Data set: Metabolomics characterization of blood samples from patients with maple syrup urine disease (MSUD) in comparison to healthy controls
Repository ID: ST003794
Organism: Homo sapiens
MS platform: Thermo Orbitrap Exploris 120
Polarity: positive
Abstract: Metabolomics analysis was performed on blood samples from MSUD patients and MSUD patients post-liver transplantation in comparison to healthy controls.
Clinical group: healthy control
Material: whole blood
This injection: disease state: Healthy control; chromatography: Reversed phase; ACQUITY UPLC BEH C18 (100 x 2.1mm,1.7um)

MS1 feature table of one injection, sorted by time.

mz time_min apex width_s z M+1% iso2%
79.4146 1.61 6.8e5 1 - - -
574.8124 1.61 6.8e5 2 - - -
854.9022 1.61 6.5e5 2 - - -
297.6291 1.61 6.5e5 1 - - -
726.7375 1.61 6.2e5 1 3 123 -
560.9699 1.61 6.0e5 1 3 83 -
384.1507 1.61 5.9e5 2 - - -
656.1563 1.61 5.9e5 1 - - -
845.9654 1.61 5.8e5 1 - - -
398.1484 1.61 5.8e5 3 - - -
398.1937 1.61 5.8e5 2 - - -
86.6138 1.61 5.8e5 1 - - -
86.6239 1.61 5.7e5 1 - - -
748.1646 1.61 5.6e5 1 - - -
79.4053 1.61 5.4e5 1 - - -
856.9697 1.61 5.4e5 2 - - -
658.3614 1.61 5.4e5 2 - - -
772.2029 1.61 5.1e5 2 - - -
377.7340 1.61 5.1e5 1 - - -
79.3961 1.61 5.0e5 1 - - -
774.4230 1.61 4.8e5 1 - - -
386.1565 1.61 4.8e5 2 - - -
933.0593 1.61 4.6e5 2 - - -
518.1805 1.61 4.5e5 3 - - -
855.8692 1.61 4.4e5 2 - - -
318.1915 1.61 4.4e5 1 - - -
86.6037 1.61 4.3e5 1 - - -
500.1986 1.61 4.2e5 2 - - -
86.6341 1.61 4.2e5 1 - - -
462.7648 1.61 4.0e5 1 - - -
514.3110 1.61 3.9e5 1 - - -
73.3143 1.61 3.8e5 1 - - -
73.3058 1.61 3.6e5 1 - - -
428.1592 1.61 3.6e5 2 - - -
502.1854 1.61 3.5e5 2 - - -
831.9230 1.61 3.3e5 2 - - -
491.1934 1.62 1.5e6 2 2 62 -
525.2648 1.62 1.5e6 1 - - -
399.1563 1.62 1.3e6 2 2 35 -
612.8382 1.62 9.5e5 2 - - -
769.0612 1.62 8.6e5 2 - - -
317.6537 1.62 8.5e5 2 - - -
926.8418 1.62 8.5e5 1 - - -
926.6421 1.62 7.6e5 2 - - -
420.1615 1.62 7.3e5 3 - - -
695.1048 1.62 6.8e5 2 - - -
445.1791 1.62 6.6e5 3 - - -
390.1508 1.62 6.4e5 1 - - -
499.1910 1.62 6.2e5 3 2 61 -
659.4397 1.62 6.0e5 2 - - -
79.4239 1.62 6.0e5 1 - - -
635.5103 1.62 6.0e5 2 - - -
655.9558 1.62 5.9e5 2 - - -
705.1392 1.62 5.6e5 2 - - -
704.9727 1.62 5.5e5 1 3 188 -
511.0094 1.62 5.3e5 2 - - -
785.5615 1.62 5.1e5 2 - - -
331.7152 1.62 5.1e5 1 - - -
927.2430 1.62 5.0e5 2 - - -
680.6757 1.62 4.8e5 1 - - -
391.1406 1.62 4.7e5 2 - - -
503.1935 1.62 4.4e5 2 - - -
752.3953 1.62 4.2e5 2 - - -
465.1952 1.62 3.6e5 1 - - -
286.6409 1.62 1.2e6 2 2 36 -
678.9730 1.62 1.0e6 1 - - -
847.9635 1.62 9.1e5 2 2 64 -
427.1686 1.62 6.8e5 3 - - -
694.9796 1.62 6.2e5 2 - - -
705.2237 1.62 6.1e5 1 - - -
793.9749 1.62 5.5e5 1 - - -
405.1564 1.62 5.2e5 2 - - -
419.1538 1.62 4.8e5 2 - - -
437.7019 1.62 4.6e5 2 - - -
769.3339 1.62 4.4e5 2 - - -
687.8514 1.62 4.1e5 1 - - -
634.9898 1.62 3.3e5 1 - - -
678.7726 1.63 1.4e6 2 - - -
678.5722 1.63 1.3e6 2 - - -
422.1284 1.63 8.7e5 2 2 60 -
625.0317 1.63 8.3e5 2 3 111 -
457.1974 1.63 7.4e5 2 - - -
678.3720 1.63 7.3e5 2 - - -
330.6616 1.63 6.8e5 2 - - -
695.2299 1.63 6.4e5 2 - - -
694.8537 1.63 6.4e5 2 - - -
441.1668 1.63 5.7e5 3 - - -
507.2064 1.63 5.2e5 1 - - -
679.1737 1.63 5.1e5 2 - - -
292.6362 1.63 5.0e5 2 - - -
598.3167 1.63 4.8e5 2 - - -
440.1765 1.63 4.5e5 3 - - -
847.7129 1.63 4.0e5 1 - - -
459.1947 1.63 3.0e5 1 - - -
436.1741 1.63 1.5e6 3 2 38 -
428.2044 1.63 1.2e6 2 - - -
605.3103 1.63 1.1e6 2 3 90 -
496.2325 1.63 7.6e5 3 - - -
483.1959 1.63 7.0e5 3 - - -
444.1714 1.63 6.7e5 4 - - -
617.8716 1.63 4.8e5 2 - - -
558.2596 1.63 4.7e5 2 - - -
269.1060 1.63 4.6e5 2 - - -
490.6871 1.63 4.6e5 2 - - -
617.9965 1.63 4.1e5 1 - - -
505.2089 1.63 3.5e5 1 - - -
310.6640 1.63 3.4e5 1 - - -
437.1822 1.64 9.5e5 3 2 47 -
437.2003 1.64 9.4e5 2 - - -
227.1754 1.64 8.6e5 3 - - -
135.1017 1.64 8.2e5 2 - - -
498.2012 1.64 7.1e5 3 - - -
438.1898 1.64 6.3e5 3 - - -
441.1844 1.64 5.5e5 2 - - -
458.2052 1.64 5.4e5 2 - - -
482.1879 1.64 5.1e5 2 - - -
366.2024 1.64 4.7e5 2 - - -
449.2002 1.64 1.6e6 3 2 49 -
536.2275 1.64 1.5e6 3 - - -
534.2120 1.64 1.5e6 3 - - -
347.1237 1.64 1.4e6 3 - - -
279.1704 1.64 1.3e6 2 - - -
552.2590 1.64 1.2e6 3 - - -
474.1905 1.64 1.2e6 2 - - -
130.1592 1.64 1.2e6 3 - - -
432.1798 1.64 1.1e6 3 - - -
448.1747 1.64 1.1e6 2 1 38 39
241.2037 1.64 1.0e6 2 - - -
160.1333 1.64 9.5e5 2 - - -
370.1625 1.64 8.7e5 4 - - -
846.9485 1.64 6.7e5 4 - - -
458.1958 1.64 6.6e5 3 - - -
313.1547 1.64 6.2e5 1 - - -
192.0689 1.64 6.1e5 1 - - -
428.1946 1.64 6.1e5 2 - - -
600.2783 1.64 5.4e5 2 - - -
452.2053 1.64 5.2e5 2 - - -
612.2051 1.64 5.2e5 2 - - -
459.2135 1.64 4.9e5 2 - - -
508.2324 1.64 4.8e5 2 - - -
466.2215 1.64 4.5e5 1 - - -
566.2385 1.64 4.3e5 2 - - -
190.0896 1.65 1.6e6 2 - - -
172.0969 1.65 1.6e6 2 - - -
450.2082 1.65 1.3e6 3 2 42 -
420.1796 1.65 1.2e6 3 - - -
429.1847 1.65 1.1e6 3 2 35 -
501.2012 1.65 1.0e6 3 - - -
450.1900 1.65 9.1e5 4 - - -
260.1316 1.65 7.9e5 2 - - -
318.1813 1.65 7.3e5 2 - - -
564.2225 1.65 7.0e5 3 - - -
522.2119 1.65 5.8e5 5 - - -
230.0958 1.65 5.7e5 3 - - -
695.8834 1.65 5.2e5 2 - - -
586.3356 1.65 5.2e5 2 - - -
270.1700 1.65 4.7e5 1 - - -
714.2904 1.65 3.8e5 2 - - -
265.1183 1.65 1.7e6 2 - - -
387.2200 1.65 1.7e6 3 - - -
333.1481 1.65 1.3e6 2 - - -
548.2277 1.65 1.3e6 3 1 30 -
692.3067 1.65 1.3e6 3 1 32 -
276.1265 1.65 1.2e6 3 - - -
492.2375 1.65 1.1e6 3 - - -
690.2909 1.65 8.2e5 4 - - -
784.3386 1.65 8.1e5 3 - - -
722.3172 1.65 6.8e5 3 - - -
114.0916 1.65 5.8e5 3 - - -
171.1379 1.65 5.4e5 2 - - -
122.0272 1.65 5.3e5 4 - - -
174.0550 1.65 4.8e5 1 - - -
716.3067 1.65 4.8e5 4 - - -
197.1285 1.65 4.5e5 1 - - -
158.9614 1.65 4.4e5 2 - - -
706.3222 1.66 1.3e6 3 - - -
294.1012 1.66 1.2e6 5 - - -
904.6209 1.66 1.1e6 2 - - -
453.3437 1.66 9.9e5 2 - - -
419.1714 1.66 8.9e5 4 - - -
904.5443 1.66 8.9e5 2 - - -
442.1923 1.66 8.8e5 3 - - -
488.2060 1.66 7.5e5 3 - - -
516.2011 1.66 7.2e5 4 - - -
405.1746 1.66 7.0e5 2 - - -
905.3142 1.66 6.9e5 2 - - -
546.2118 1.66 5.9e5 4 - - -
516.2374 1.66 5.8e5 5 - - -
784.4731 1.66 5.7e5 3 - - -
698.2958 1.66 4.9e5 4 - - -
496.2021 1.66 4.8e5 3 - - -
444.1797 1.66 4.5e5 2 - - -
578.2377 1.66 4.1e5 3 - - -
847.1144 1.66 4.0e5 2 - - -
612.3149 1.66 1.7e6 3 1 28 -
676.3116 1.66 1.7e6 3 1 33 -
840.1481 1.66 1.7e6 2 2 52 -
469.1234 1.66 1.6e6 3 2 56 -
564.2576 1.66 1.4e6 6 1 30 -
530.2168 1.66 1.2e6 3 - - -
